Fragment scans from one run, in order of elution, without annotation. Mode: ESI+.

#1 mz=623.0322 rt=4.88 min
331.945|10%, 393.964|22%, 413.972|11%, 415.967|12%, 455.982|16%, 475.990|21%, 477.985|36%, 540.005|96%, 558.016|29%, 623.033|100%

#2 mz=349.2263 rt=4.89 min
121.074|2%, 151.016|2%, 151.088|2%, 159.098|2%, 175.127|3%, 221.096|4%, 347.211|14%, 349.226|100%

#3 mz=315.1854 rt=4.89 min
145.042|6%, 147.058|10%, 157.042|7%, 171.060|12%, 187.092|100%, 188.097|13%, 199.094|13%, 213.110|15%, 227.128|8%, 315.185|12%

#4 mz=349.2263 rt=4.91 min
107.058|6%, 109.074|3%, 121.076|2%, 131.064|2%, 151.090|3%, 158.977|3%, 184.055|6%, 221.098|4%, 347.209|33%, 349.225|100%

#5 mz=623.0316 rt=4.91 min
331.945|11%, 393.966|16%, 413.971|10%, 415.966|12%, 455.984|15%, 475.991|18%, 477.985|32%, 540.004|84%, 558.015|26%, 623.032|100%

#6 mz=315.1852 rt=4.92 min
145.042|8%, 147.057|9%, 157.043|8%, 171.060|13%, 187.093|100%, 188.096|10%, 199.093|18%, 213.110|17%, 227.126|8%, 315.185|11%

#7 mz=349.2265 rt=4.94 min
95.058|2%, 107.059|3%, 123.054|3%, 129.047|2%, 131.060|2%, 147.095|2%, 184.055|5%, 221.100|6%, 347.210|21%, 349.226|100%

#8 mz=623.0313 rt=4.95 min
331.944|12%, 393.963|20%, 413.970|12%, 415.968|14%, 455.983|16%, 475.990|18%, 477.986|36%, 540.004|95%, 558.015|30%, 623.032|100%

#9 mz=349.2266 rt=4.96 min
81.038|3%, 107.019|2%, 181.141|2%, 184.055|4%, 221.098|8%, 347.210|22%, 349.227|100%

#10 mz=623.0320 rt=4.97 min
331.945|11%, 393.964|23%, 413.970|13%, 415.967|13%, 455.982|19%, 475.990|24%, 477.986|37%, 540.004|96%, 558.015|31%, 623.032|100%

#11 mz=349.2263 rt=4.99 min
125.069|3%, 133.077|4%, 184.054|5%, 221.098|30%, 222.102|5%, 235.119|5%, 293.129|3%, 333.201|5%, 347.210|37%, 349.227|100%

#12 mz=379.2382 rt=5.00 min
86.067|6%, 93.041|7%, 105.039|7%, 124.975|7%, 184.054|55%, 193.101|7%, 221.098|28%, 279.144|10%, 377.259|12%, 379.239|100%

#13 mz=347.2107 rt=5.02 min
81.039|7%, 93.041|5%, 107.058|5%, 125.067|5%, 184.053|4%, 221.098|95%, 222.099|9%, 235.114|29%, 345.207|4%, 347.211|100%

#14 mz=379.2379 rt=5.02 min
124.974|6%, 161.076|5%, 184.052|23%, 209.096|6%, 221.094|11%, 235.114|4%, 279.145|9%, 347.216|4%, 377.260|12%, 379.237|100%

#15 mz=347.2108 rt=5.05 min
93.040|5%, 131.061|8%, 147.059|5%, 184.054|8%, 221.098|100%, 222.103|17%, 233.031|5%, 235.116|24%, 347.211|98%

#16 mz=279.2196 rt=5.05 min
67.021|44%, 79.023|23%, 81.040|58%, 93.040|37%, 95.057|100%, 107.058|16%, 109.074|33%, 121.076|18%, 135.095|17%, 149.107|14%

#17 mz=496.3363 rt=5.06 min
86.066|8%, 104.079|30%, 124.976|5%, 184.054|100%, 185.058|6%, 313.263|3%, 478.325|4%, 493.322|9%, 494.325|6%, 496.337|15%

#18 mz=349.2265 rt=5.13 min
121.075|4%, 149.111|4%, 195.081|10%, 239.113|4%, 347.212|17%, 349.225|100%

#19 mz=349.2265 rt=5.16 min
119.060|4%, 195.080|10%, 347.210|6%, 347.248|7%, 349.226|100%

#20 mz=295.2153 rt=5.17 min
81.040|27%, 93.040|53%, 95.057|31%, 107.058|40%, 109.074|29%, 119.059|27%, 133.077|30%, 151.089|100%, 179.123|53%, 277.203|28%

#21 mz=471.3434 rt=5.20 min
147.094|32%, 161.111|28%, 177.144|36%, 187.130|30%, 189.146|85%, 201.148|30%, 203.161|87%, 205.141|100%, 409.340|56%, 471.343|47%

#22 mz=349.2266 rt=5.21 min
93.039|2%, 107.056|3%, 119.060|3%, 184.054|4%, 347.161|2%, 347.248|5%, 349.227|100%

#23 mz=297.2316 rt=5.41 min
81.039|15%, 93.040|14%, 95.056|23%, 107.058|15%, 109.074|15%, 135.093|15%, 153.105|26%, 169.139|26%, 183.119|100%, 251.223|12%

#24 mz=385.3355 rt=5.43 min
95.057|15%, 97.072|13%, 103.022|10%, 109.074|16%, 268.287|100%, 269.291|13%, 292.288|36%, 310.300|60%, 311.299|20%, 385.335|29%

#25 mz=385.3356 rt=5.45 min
97.036|13%, 97.072|11%, 109.074|11%, 149.111|10%, 268.287|100%, 269.290|23%, 292.289|29%, 310.300|58%, 311.297|24%, 385.335|17%

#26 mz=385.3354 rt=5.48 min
95.056|10%, 97.036|11%, 97.072|13%, 109.074|12%, 268.287|100%, 269.290|17%, 292.288|30%, 310.299|53%, 311.299|22%, 385.335|18%

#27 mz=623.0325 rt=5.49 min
331.944|11%, 393.964|17%, 413.972|12%, 415.966|13%, 455.983|17%, 475.991|19%, 477.985|35%, 540.004|91%, 558.015|30%, 623.032|100%

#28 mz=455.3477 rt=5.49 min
95.056|10%, 109.074|10%, 133.078|14%, 135.093|12%, 147.094|13%, 161.111|10%, 189.145|14%, 437.334|14%, 453.332|9%, 455.347|100%

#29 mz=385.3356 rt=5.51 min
95.056|14%, 97.036|15%, 97.073|13%, 268.288|100%, 269.290|17%, 292.289|39%, 293.276|13%, 310.300|66%, 311.297|27%, 385.335|22%

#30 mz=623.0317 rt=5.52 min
331.945|10%, 393.963|18%, 413.971|10%, 415.967|11%, 455.984|16%, 475.989|18%, 477.986|35%, 540.005|90%, 558.015|28%, 623.032|100%

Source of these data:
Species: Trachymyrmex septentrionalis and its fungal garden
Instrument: impact HD
Latitude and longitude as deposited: 39.87 N, 74.53 W
Extract: dichloromethane:methanol 2:1
Material: fungus garden
Study: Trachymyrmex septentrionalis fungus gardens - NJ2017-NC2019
